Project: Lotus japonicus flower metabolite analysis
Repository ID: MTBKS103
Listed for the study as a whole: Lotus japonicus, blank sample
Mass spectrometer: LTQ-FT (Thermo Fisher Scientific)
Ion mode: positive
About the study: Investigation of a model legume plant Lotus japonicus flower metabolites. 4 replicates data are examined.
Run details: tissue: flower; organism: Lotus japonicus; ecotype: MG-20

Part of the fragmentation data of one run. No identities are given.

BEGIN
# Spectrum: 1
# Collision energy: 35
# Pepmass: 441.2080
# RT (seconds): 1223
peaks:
424.1031 : 100
END

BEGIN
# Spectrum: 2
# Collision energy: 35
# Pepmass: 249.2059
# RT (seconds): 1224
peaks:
173.0245 : 100
114.9501 : 32
117.0888 : 13
100.9856 : 6
175.0459 : 5
173.9752 : 5
END

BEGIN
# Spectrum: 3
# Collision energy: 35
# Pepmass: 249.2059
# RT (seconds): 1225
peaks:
173.0079 : 100
115.0339 : 30
117.0119 : 11
100.9572 : 5
175.1417 : 5
231.1176 : 5
174.1837 : 4
END

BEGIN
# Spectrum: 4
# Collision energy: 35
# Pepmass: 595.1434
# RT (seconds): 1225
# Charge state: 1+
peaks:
443.0031 : 100
291.0744 : 83
425.0984 : 71
287.0413 : 45
305.0309 : 36
317.0809 : 36
427.1140 : 29
275.1583 : 18
298.9978 : 16
426.1509 : 16
443.9899 : 15
263.1379 : 13
409.0193 : 9
292.1824 : 7
451.1912 : 7
576.9620 : 5
428.2574 : 5
454.9519 : 5
318.1566 : 4
288.1382 : 4
306.0997 : 4
273.0701 : 3
559.0623 : 3
433.0155 : 3
303.1259 : 3
300.0295 : 3
END

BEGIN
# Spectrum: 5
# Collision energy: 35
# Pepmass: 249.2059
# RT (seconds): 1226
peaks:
172.9823 : 100
115.0142 : 31
117.1504 : 11
174.9858 : 7
231.0841 : 6
101.0248 : 5
174.0442 : 4
END

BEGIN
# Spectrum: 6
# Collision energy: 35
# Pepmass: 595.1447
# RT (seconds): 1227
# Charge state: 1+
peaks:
442.9789 : 100
291.0864 : 80
425.0503 : 63
287.0356 : 48
317.0825 : 35
427.1214 : 31
305.1128 : 30
275.0458 : 15
299.0410 : 14
426.0760 : 13
263.1226 : 12
444.0938 : 12
409.2087 : 11
428.2078 : 7
288.0760 : 7
292.2137 : 7
451.1156 : 5
577.1036 : 5
454.9558 : 5
548.1301 : 4
318.1339 : 4
245.1328 : 3
END

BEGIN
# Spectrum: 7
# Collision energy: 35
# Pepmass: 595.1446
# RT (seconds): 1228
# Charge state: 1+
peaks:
442.9972 : 100
425.1054 : 66
291.1111 : 66
287.1090 : 40
317.1112 : 35
305.0453 : 27
427.0924 : 25
426.1359 : 15
299.0117 : 15
275.0917 : 15
444.0985 : 13
409.1649 : 10
263.0656 : 10
292.1154 : 7
451.1296 : 6
577.1033 : 5
428.2235 : 4
245.0645 : 4
288.0790 : 4
179.1516 : 4
306.0835 : 3
300.1467 : 3
433.1948 : 3
END

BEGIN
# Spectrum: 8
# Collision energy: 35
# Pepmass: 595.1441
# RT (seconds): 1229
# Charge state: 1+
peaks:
442.9374 : 100
291.1314 : 86
425.0848 : 65
287.0302 : 45
317.0157 : 36
305.1115 : 33
427.0404 : 28
299.0405 : 22
275.0416 : 18
444.1071 : 17
426.1466 : 16
292.1816 : 11
263.1343 : 11
451.0645 : 7
428.1476 : 7
409.1472 : 7
288.0772 : 6
317.9456 : 5
577.2275 : 5
454.9444 : 5
300.1276 : 4
548.0992 : 4
179.1143 : 3
436.9911 : 3
276.0619 : 3
END

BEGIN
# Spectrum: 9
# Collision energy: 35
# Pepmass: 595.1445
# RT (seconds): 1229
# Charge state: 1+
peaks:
443.0186 : 100
291.1049 : 88
425.0888 : 72
287.1390 : 52
305.0354 : 42
316.9934 : 38
427.1055 : 30
444.1159 : 21
275.0204 : 18
426.1525 : 17
299.0509 : 14
292.2098 : 10
263.1161 : 10
409.0605 : 9
428.1478 : 6
576.9054 : 6
318.0807 : 5
288.0899 : 5
451.2566 : 4
306.1949 : 4
269.1675 : 4
273.0621 : 3
300.1824 : 3
303.0876 : 3
469.1031 : 3
437.1010 : 3
END

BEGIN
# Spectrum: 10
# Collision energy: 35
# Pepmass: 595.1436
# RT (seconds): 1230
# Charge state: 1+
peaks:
443.0369 : 100
291.0761 : 80
425.0741 : 72
287.0997 : 47
317.0729 : 35
305.0605 : 32
427.0712 : 29
299.1646 : 18
275.0885 : 17
444.1949 : 16
263.2286 : 10
409.1262 : 10
426.0581 : 9
451.1394 : 6
288.1213 : 5
577.0811 : 5
428.2233 : 5
292.1985 : 4
318.1980 : 4
303.1428 : 3
END

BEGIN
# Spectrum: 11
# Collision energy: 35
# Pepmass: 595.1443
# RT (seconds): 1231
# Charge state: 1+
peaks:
442.9436 : 100
291.1023 : 85
425.1129 : 67
287.0725 : 44
304.9985 : 33
316.9714 : 33
427.0487 : 31
444.0734 : 21
275.1068 : 18
299.0923 : 17
426.1133 : 16
263.0557 : 12
409.0653 : 9
292.1838 : 8
451.0893 : 7
288.0476 : 7
428.0319 : 6
318.1466 : 4
433.1188 : 4
455.0583 : 4
437.0700 : 4
306.0333 : 4
245.0641 : 3
300.1633 : 3
END

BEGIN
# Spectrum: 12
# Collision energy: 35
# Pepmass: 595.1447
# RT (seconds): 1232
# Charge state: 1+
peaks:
442.9720 : 100
291.1194 : 83
425.1206 : 68
287.0393 : 41
317.0465 : 38
305.0210 : 33
427.0865 : 30
299.0717 : 19
275.1184 : 16
444.0726 : 14
426.1141 : 12
263.1351 : 9
451.0820 : 8
409.0591 : 8
428.1623 : 7
292.2308 : 6
318.0994 : 6
288.1435 : 6
577.1315 : 4
303.2045 : 4
455.1203 : 4
469.0728 : 3
END

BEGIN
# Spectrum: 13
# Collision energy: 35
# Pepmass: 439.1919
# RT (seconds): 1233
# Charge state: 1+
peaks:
421.6846 : 100
260.0851 : 68
324.9082 : 7
391.9272 : 5
393.0287 : 5
420.4595 : 4
END

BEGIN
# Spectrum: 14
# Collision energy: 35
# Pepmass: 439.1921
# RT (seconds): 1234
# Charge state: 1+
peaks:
260.0827 : 100
421.4035 : 69
422.1532 : 58
391.9675 : 8
420.4035 : 7
393.0083 : 6
325.1548 : 6
259.1258 : 4
242.1981 : 3
END

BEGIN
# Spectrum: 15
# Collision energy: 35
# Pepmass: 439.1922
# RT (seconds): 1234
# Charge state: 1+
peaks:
260.1107 : 100
421.3246 : 85
422.1275 : 82
324.9251 : 9
392.9287 : 8
419.8334 : 6
END

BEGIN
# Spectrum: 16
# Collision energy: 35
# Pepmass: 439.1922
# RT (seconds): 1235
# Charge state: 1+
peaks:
421.4346 : 100
260.1891 : 95
422.1838 : 45
325.0102 : 9
392.2351 : 5
393.1441 : 4
242.1593 : 4
419.9644 : 3
END

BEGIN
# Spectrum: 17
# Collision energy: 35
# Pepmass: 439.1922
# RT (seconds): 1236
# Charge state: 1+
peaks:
260.0967 : 100
421.5081 : 85
422.2821 : 54
420.5131 : 18
393.0332 : 8
325.1211 : 6
391.8530 : 3
END

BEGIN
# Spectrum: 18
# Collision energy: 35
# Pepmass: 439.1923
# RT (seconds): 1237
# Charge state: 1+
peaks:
260.0994 : 100
421.2989 : 79
422.0698 : 60
324.9933 : 7
393.2411 : 5
391.9259 : 4
242.2379 : 4
419.8359 : 3
END

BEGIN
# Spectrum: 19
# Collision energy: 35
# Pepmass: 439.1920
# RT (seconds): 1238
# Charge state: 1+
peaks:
421.8567 : 100
260.1628 : 85
420.9272 : 27
324.9209 : 7
419.8205 : 6
393.1082 : 6
392.1690 : 4
END

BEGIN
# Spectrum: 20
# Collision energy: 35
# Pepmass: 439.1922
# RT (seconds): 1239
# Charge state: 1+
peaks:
260.1609 : 100
421.4356 : 81
422.2283 : 67
325.0704 : 9
393.0326 : 7
259.0131 : 5
END

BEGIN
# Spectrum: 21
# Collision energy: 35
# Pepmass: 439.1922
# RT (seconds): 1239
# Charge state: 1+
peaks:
421.9043 : 100
260.0836 : 79
420.9705 : 31
393.0686 : 9
324.8972 : 6
391.9521 : 5
420.1021 : 3
END

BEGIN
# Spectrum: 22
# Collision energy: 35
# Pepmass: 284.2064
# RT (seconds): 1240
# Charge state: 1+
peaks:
239.0759 : 100
240.1982 : 7
END

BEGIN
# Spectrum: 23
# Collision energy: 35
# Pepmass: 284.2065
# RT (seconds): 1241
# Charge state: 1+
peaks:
239.0867 : 100
240.1733 : 6
END

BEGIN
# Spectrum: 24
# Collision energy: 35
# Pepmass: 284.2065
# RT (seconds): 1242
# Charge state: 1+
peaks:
239.1162 : 100
240.1384 : 7
END

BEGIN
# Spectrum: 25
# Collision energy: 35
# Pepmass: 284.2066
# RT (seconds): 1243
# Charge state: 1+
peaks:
239.1267 : 100
240.2543 : 8
END

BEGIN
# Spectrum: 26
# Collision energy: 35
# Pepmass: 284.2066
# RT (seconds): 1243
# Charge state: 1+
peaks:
239.1275 : 100
240.2372 : 8
END

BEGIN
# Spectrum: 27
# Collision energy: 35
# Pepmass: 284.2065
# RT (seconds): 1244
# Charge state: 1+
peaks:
239.0777 : 100
240.1077 : 7
END

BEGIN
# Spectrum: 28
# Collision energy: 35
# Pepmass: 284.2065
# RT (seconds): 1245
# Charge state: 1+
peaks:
239.1058 : 100
240.1310 : 6
END

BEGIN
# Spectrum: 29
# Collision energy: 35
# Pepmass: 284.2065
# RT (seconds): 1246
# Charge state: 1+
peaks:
239.1383 : 100
240.1156 : 8
END

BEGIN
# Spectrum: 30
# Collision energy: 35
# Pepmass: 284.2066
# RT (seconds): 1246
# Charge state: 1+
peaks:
239.1103 : 100
240.1968 : 8
END

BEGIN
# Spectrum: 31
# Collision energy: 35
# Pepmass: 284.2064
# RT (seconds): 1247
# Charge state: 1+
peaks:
239.1429 : 100
240.1123 : 8
END

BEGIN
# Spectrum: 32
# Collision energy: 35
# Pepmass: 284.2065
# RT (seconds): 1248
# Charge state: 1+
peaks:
239.1224 : 100
240.1280 : 8
END

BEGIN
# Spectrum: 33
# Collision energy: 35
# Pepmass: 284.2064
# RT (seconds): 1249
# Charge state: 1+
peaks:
239.1217 : 100
240.1310 : 6
END

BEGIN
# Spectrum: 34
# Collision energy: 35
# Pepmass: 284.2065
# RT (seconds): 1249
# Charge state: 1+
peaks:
239.0843 : 100
240.1915 : 7
END

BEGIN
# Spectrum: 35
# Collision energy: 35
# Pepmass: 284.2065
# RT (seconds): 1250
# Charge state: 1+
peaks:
239.1011 : 100
240.2065 : 8
END

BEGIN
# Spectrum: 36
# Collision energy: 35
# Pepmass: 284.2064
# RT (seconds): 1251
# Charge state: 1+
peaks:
239.1418 : 100
240.1682 : 8
END

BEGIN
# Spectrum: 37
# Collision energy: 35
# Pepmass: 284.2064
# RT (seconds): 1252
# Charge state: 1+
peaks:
239.0829 : 100
240.1763 : 8
END

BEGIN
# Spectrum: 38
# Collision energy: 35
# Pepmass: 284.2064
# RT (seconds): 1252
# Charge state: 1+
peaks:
239.1403 : 100
240.2518 : 7
END

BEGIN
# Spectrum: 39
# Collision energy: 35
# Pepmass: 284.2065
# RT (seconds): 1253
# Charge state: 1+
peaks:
239.1337 : 100
240.1183 : 7
END

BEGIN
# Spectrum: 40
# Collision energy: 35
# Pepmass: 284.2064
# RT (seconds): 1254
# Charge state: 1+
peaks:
239.1063 : 100
240.1134 : 7
END
